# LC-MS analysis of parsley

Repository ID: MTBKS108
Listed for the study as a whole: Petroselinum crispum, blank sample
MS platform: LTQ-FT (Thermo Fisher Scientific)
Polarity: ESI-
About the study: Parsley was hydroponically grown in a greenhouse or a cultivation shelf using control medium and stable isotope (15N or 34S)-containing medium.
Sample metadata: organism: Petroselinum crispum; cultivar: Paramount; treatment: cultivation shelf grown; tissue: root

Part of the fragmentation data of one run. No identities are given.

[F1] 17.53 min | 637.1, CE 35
{"peaks": {"295.1": 100, "445.2": 4}}

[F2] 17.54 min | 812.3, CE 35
{"peaks": {"612.1": 100, "684.3": 93, "683.3": 33, "467.9": 21, "645.2": 12}}

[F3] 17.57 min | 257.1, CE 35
{"peaks": {"128.0": 100}}

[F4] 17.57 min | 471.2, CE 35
{"peaks": {"341.2": 100, "342.3": 5}}

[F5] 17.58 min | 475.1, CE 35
{"peaks": {"457.1": 100, "341.1": 66, "346.0": 47, "347.1": 35, "455.0": 33, "385.4": 29, "191.1": 23, "371.3": 21, "283.2": 20, "359.9": 19, "241.0": 18, "342.0": 17, "413.1": 16, "133.1": 14, "240.3": 11, "395.0": 11, "309.1": 10, "387.1": 10, "330.2": 8}}

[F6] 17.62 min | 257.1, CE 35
{"peaks": {"127.9": 100}}

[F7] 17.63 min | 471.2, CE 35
{"peaks": {"341.2": 100, "342.2": 4}}

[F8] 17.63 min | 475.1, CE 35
{"peaks": {"456.5": 100, "457.2": 87, "346.0": 70, "438.9": 56, "428.3": 53, "455.1": 44, "299.0": 43, "310.4": 38, "133.0": 26, "385.3": 25, "207.9": 23, "345.1": 20, "307.1": 18, "341.3": 15, "329.0": 15, "295.2": 14, "387.2": 14, "391.1": 13, "431.0": 12, "324.0": 7, "414.4": 5}}

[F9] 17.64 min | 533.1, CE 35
{"peaks": {"404.2": 100, "195.1": 87, "405.1": 63, "489.0": 26, "295.2": 25, "242.0": 9}}

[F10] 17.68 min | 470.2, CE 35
{"peaks": {"341.2": 100, "342.2": 12}}

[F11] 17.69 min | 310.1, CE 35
{"peaks": {"128.0": 100, "266.1": 6, "183.9": 6}}

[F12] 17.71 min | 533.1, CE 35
{"peaks": {"366.2": 100, "443.3": 54, "399.0": 53, "404.2": 51, "489.0": 45, "445.8": 38, "515.3": 20, "514.0": 18}}

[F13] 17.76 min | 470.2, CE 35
{"peaks": {"341.1": 100}}

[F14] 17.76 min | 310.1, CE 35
{"peaks": {"127.9": 100, "266.1": 8, "184.0": 6}}

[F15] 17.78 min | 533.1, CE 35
{"peaks": {"191.1": 100, "403.9": 98, "366.0": 65, "408.9": 44, "405.4": 36, "487.4": 31, "489.2": 20, "505.4": 19, "355.7": 16, "469.9": 10}}

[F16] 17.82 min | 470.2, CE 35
{"peaks": {"341.1": 100}}

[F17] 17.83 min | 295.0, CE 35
{"peaks": {"127.9": 100}}

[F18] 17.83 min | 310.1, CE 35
{"peaks": {"128.0": 100, "266.1": 7, "184.0": 6}}

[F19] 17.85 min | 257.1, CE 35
{"peaks": {"128.0": 100, "129.0": 100, "212.1": 18, "239.9": 10}}

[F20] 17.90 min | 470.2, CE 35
{"peaks": {"341.2": 100}}

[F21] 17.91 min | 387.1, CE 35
{"peaks": {"341.1": 100}}

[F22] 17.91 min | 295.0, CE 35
{"peaks": {"128.0": 100}}

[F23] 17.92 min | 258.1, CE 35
{"peaks": {"129.0": 100, "127.9": 95, "212.0": 18, "240.1": 6}}

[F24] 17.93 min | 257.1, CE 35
{"peaks": {"128.0": 100, "129.0": 85, "212.0": 11, "240.1": 10}}

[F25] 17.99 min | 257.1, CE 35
{"peaks": {"127.9": 100}}

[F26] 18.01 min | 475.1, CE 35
{"peaks": {"457.1": 100, "456.1": 27, "283.1": 25, "410.0": 15, "412.9": 15, "343.2": 13, "458.1": 11, "327.9": 11, "345.0": 10, "371.2": 9, "191.2": 8, "133.0": 7, "241.3": 7, "364.0": 7, "306.2": 6, "286.1": 6, "429.2": 5, "340.9": 5, "387.1": 5, "329.2": 5, "259.1": 5, "407.4": 5, "385.3": 4, "253.1": 3, "430.4": 3}}

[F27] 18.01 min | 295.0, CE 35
{"peaks": {"128.0": 100}}

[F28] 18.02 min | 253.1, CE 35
{"peaks": {"207.0": 100, "209.1": 22, "133.0": 12, "167.0": 10, "124.8": 7, "128.1": 7, "86.1": 6, "193.0": 5, "235.2": 5, "74.8": 4, "96.9": 3}}

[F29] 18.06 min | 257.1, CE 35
{"peaks": {"128.0": 100}}

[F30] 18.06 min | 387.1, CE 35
{"peaks": {"341.2": 100}}

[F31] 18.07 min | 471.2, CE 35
{"peaks": {"341.2": 100, "342.2": 9}}

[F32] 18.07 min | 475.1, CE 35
{"peaks": {"457.0": 100, "429.3": 40, "371.0": 30, "413.1": 30, "428.1": 29, "385.1": 24, "431.2": 20, "346.2": 19, "329.2": 16, "133.0": 15, "328.0": 14, "386.8": 12, "312.1": 11, "270.2": 11, "442.9": 10, "382.8": 10, "439.5": 8, "295.1": 8, "341.1": 5, "458.1": 5, "342.1": 5, "271.1": 5, "345.5": 4}}

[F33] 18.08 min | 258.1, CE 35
{"peaks": {"128.0": 100, "128.9": 92, "240.0": 12, "212.1": 10}}

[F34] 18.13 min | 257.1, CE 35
{"peaks": {"127.9": 100}}

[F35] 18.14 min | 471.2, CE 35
{"peaks": {"341.2": 100, "342.1": 10}}

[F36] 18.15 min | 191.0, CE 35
{"peaks": {"111.0": 100, "173.0": 23}}

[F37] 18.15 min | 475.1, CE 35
{"peaks": {"457.1": 100, "345.9": 90, "370.9": 84, "269.3": 76, "429.1": 41, "344.1": 30, "413.0": 21, "191.1": 21, "384.2": 16, "430.2": 16, "456.3": 13, "380.8": 12, "395.2": 12, "345.2": 12, "387.1": 10, "383.3": 9, "366.6": 9, "295.1": 8, "347.0": 5}}

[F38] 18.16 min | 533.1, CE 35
{"peaks": {"352.3": 100, "405.2": 97, "401.0": 92, "191.1": 90, "366.4": 89, "456.3": 89, "489.8": 67, "216.9": 57, "514.9": 52, "386.8": 20, "367.1": 18, "513.3": 12}}

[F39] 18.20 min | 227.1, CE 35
{"peaks": {"181.0": 100}}

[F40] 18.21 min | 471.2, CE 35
{"peaks": {"341.2": 100, "342.2": 13}}
